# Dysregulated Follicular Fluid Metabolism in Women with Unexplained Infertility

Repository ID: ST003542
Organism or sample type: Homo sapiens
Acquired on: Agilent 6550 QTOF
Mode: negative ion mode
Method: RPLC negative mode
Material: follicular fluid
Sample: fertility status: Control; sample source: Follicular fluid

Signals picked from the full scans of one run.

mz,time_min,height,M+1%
236.9871,5.80,7.9e2,-
279.1575,5.80,6.5e2,-
200.9964,5.80,5.6e2,-
433.1433,5.80,4.2e2,-
581.0051,5.80,3.8e2,-
569.0091,5.80,3.7e2,-
379.1175,5.81,2.0e3,28
382.9925,5.81,1.3e3,-
372.9884,5.81,1.2e3,-
479.0084,5.81,8.7e2,-
543.0027,5.81,5.9e2,-
206.9866,5.81,5.8e2,-
355.1570,5.81,3.5e2,-
133.8854,5.81,3.0e2,-
316.9859,5.85,1.6e3,-
349.1064,5.85,1.2e3,-
398.9996,5.85,1.2e3,-
174.9200,5.85,8.8e2,-
461.0744,5.85,4.2e2,-
381.1794,5.88,1.7e3,27
346.9938,5.88,1.3e3,-
170.9861,5.88,1.2e3,-
394.9852,5.88,1.1e3,-
382.1350,5.88,9.2e2,-
158.8905,5.88,8.4e2,-
272.9951,5.88,8.1e2,-
269.0014,5.88,7.1e2,-
152.9942,5.88,7.0e2,-
551.0058,5.88,5.6e2,-
348.9916,5.90,1.4e3,-
294.9866,5.90,8.2e2,-
522.9973,5.90,6.3e2,-
209.0008,5.90,4.6e2,-
180.8583,5.90,3.4e2,-
202.9219,5.90,3.2e2,-
525.2143,5.93,2.0e3,-
463.0061,5.93,1.1e3,-
519.0080,5.93,7.5e2,-
250.9902,5.93,7.1e2,-
541.0210,5.93,6.0e2,-
461.2404,5.93,4.7e2,-
468.1912,5.95,1.4e3,-
338.9946,5.95,1.2e3,-
547.1955,5.95,1.1e3,-
156.9531,5.95,4.1e2,-
258.8169,5.95,3.7e2,-
527.2128,5.98,1.1e3,-
485.0664,5.98,9.0e2,-
244.9810,5.98,8.3e2,-
141.8665,5.98,7.8e2,-
351.1176,5.98,7.5e2,-
461.0785,5.98,7.3e2,-
222.8467,5.98,7.1e2,-
557.0125,5.98,4.6e2,-
441.0914,5.98,3.9e2,-
421.2478,6.00,2.0e3,-
787.4658,6.00,1.7e3,-
228.8637,6.00,1.3e3,-
349.1090,6.00,1.0e3,-
221.0006,6.00,5.3e2,-
432.2165,6.03,1.9e3,36
376.2460,6.03,1.3e3,-
258.9956,6.03,1.0e3,-
428.1147,6.03,1.0e3,-
156.9201,6.03,8.8e2,-
470.1889,6.03,8.0e2,-
501.2845,6.03,7.7e2,-
490.1779,6.06,1.1e3,-
560.2734,6.06,9.6e2,48
190.9920,6.06,7.3e2,-
469.1967,6.06,6.5e2,-
539.0087,6.06,6.4e2,-
397.1664,6.06,6.3e2,-
526.2205,6.06,4.3e2,-
476.9983,6.08,1.2e3,-
253.1320,6.08,9.8e2,-
196.9841,6.08,8.8e2,-
453.1281,6.08,8.0e2,-
212.9963,6.08,7.5e2,-
470.1945,6.08,7.5e2,-
120.0111,6.08,6.5e2,-
174.9967,6.08,5.0e2,-
310.9887,6.09,1.3e3,-
479.0534,6.09,1.2e3,-
228.9892,6.09,1.2e3,-
745.4189,6.09,1.1e3,-
177.8425,6.09,1.0e3,-
503.0030,6.09,9.3e2,-
545.0174,6.09,8.9e2,-
495.0110,6.09,8.8e2,-
224.9951,6.09,8.8e2,-
493.0513,6.09,5.5e2,-
266.0956,6.09,5.4e2,-
169.0084,6.09,5.0e2,-
309.1680,6.09,4.7e2,-
263.8504,6.09,4.5e2,-
272.9959,6.15,1.4e3,-
458.9882,6.15,1.3e3,-
492.0419,6.15,1.0e3,-
214.9921,6.15,1.0e3,-
501.2778,6.15,9.3e2,-
511.0075,6.15,8.8e2,-
158.8935,6.15,7.1e2,-
819.4882,6.15,6.6e2,-
377.0830,6.15,5.5e2,-
524.0364,6.15,5.3e2,-
491.2512,6.18,2.8e3,30
489.0017,6.18,1.4e3,-
366.9914,6.18,1.3e3,-
232.9817,6.18,9.5e2,-
130.9906,6.18,8.0e2,-
226.9924,6.18,7.8e2,-
245.0002,6.18,7.8e2,-
161.0015,6.18,4.0e2,-
618.2802,6.18,3.8e2,-
127.8684,6.18,3.8e2,-
744.4146,6.20,2.4e3,-
242.9863,6.20,1.4e3,-
483.0712,6.20,1.3e3,-
490.0462,6.20,1.3e3,-
384.9906,6.20,1.2e3,-
474.9976,6.20,1.1e3,-
300.9894,6.20,1.1e3,-
364.9939,6.20,1.1e3,-
329.2289,6.20,1.1e3,-
485.0719,6.20,1.0e3,-
260.9914,6.20,1.0e3,-
351.1229,6.20,8.5e2,-
164.9943,6.20,6.9e2,-
395.1610,6.20,6.2e2,-
239.0114,6.20,4.2e2,-
481.1601,6.23,2.3e3,-
348.9865,6.23,1.6e3,-
394.9896,6.23,1.3e3,-
192.8909,6.23,1.2e3,-
513.0088,6.23,1.0e3,-
240.9857,6.23,9.6e2,-
492.0486,6.23,9.3e2,-
383.1574,6.23,9.1e2,-
516.9980,6.23,9.0e2,-
274.9906,6.23,8.3e2,-
541.0125,6.23,8.3e2,-
524.9990,6.23,8.2e2,-
487.0836,6.23,7.3e2,-
176.9245,6.23,6.1e2,-
522.0390,6.23,5.6e2,-
152.9910,6.23,5.4e2,-
324.9926,6.26,1.7e3,-
282.9808,6.26,1.6e3,-
487.0086,6.26,1.6e3,-
434.9989,6.26,1.5e3,-
372.9935,6.26,1.4e3,-
490.9944,6.26,1.4e3,-
294.9860,6.26,1.1e3,-
186.9972,6.26,7.8e2,-
176.8857,6.26,6.9e2,-
230.8604,6.26,6.4e2,-
209.0012,6.26,6.0e2,-
569.0105,6.26,5.5e2,-
343.1908,6.26,4.6e2,-
562.2904,6.28,2.1e3,36
434.2315,6.28,1.8e3,24
366.1882,6.28,1.6e3,-
284.9924,6.28,1.2e3,-
501.0061,6.28,1.2e3,-
248.9884,6.28,1.1e3,-
194.0798,6.28,8.4e2,-
453.1214,6.28,6.8e2,-
175.8352,6.28,5.6e2,-
181.8374,6.28,4.5e2,-
328.9811,6.32,1.7e3,-
469.0053,6.32,1.3e3,-
240.9907,6.32,1.2e3,-
179.8393,6.32,1.1e3,-
523.0062,6.32,1.0e3,-
527.0033,6.32,9.3e2,-
203.7963,6.32,9.2e2,-
256.9819,6.32,8.7e2,-
312.8788,6.32,7.6e2,-
470.2052,6.32,7.4e2,-
222.8486,6.32,7.3e2,-
239.1629,6.32,7.0e2,-
595.0000,6.32,5.2e2,-
343.1861,6.32,4.9e2,-
338.9916,6.36,1.5e3,-
420.9948,6.36,1.3e3,-
470.9967,6.36,1.3e3,-
306.9871,6.36,1.2e3,-
177.8401,6.36,9.8e2,-
428.1231,6.36,9.6e2,-
459.1412,6.36,9.4e2,-
463.0763,6.36,8.8e2,-
375.2156,6.36,7.6e2,-
609.0220,6.36,5.3e2,-
228.8621,6.38,1.7e3,-
400.9942,6.38,1.6e3,-
226.8654,6.38,1.5e3,-
537.0087,6.38,1.1e3,-
246.9938,6.38,1.1e3,-
193.0844,6.38,9.6e2,-
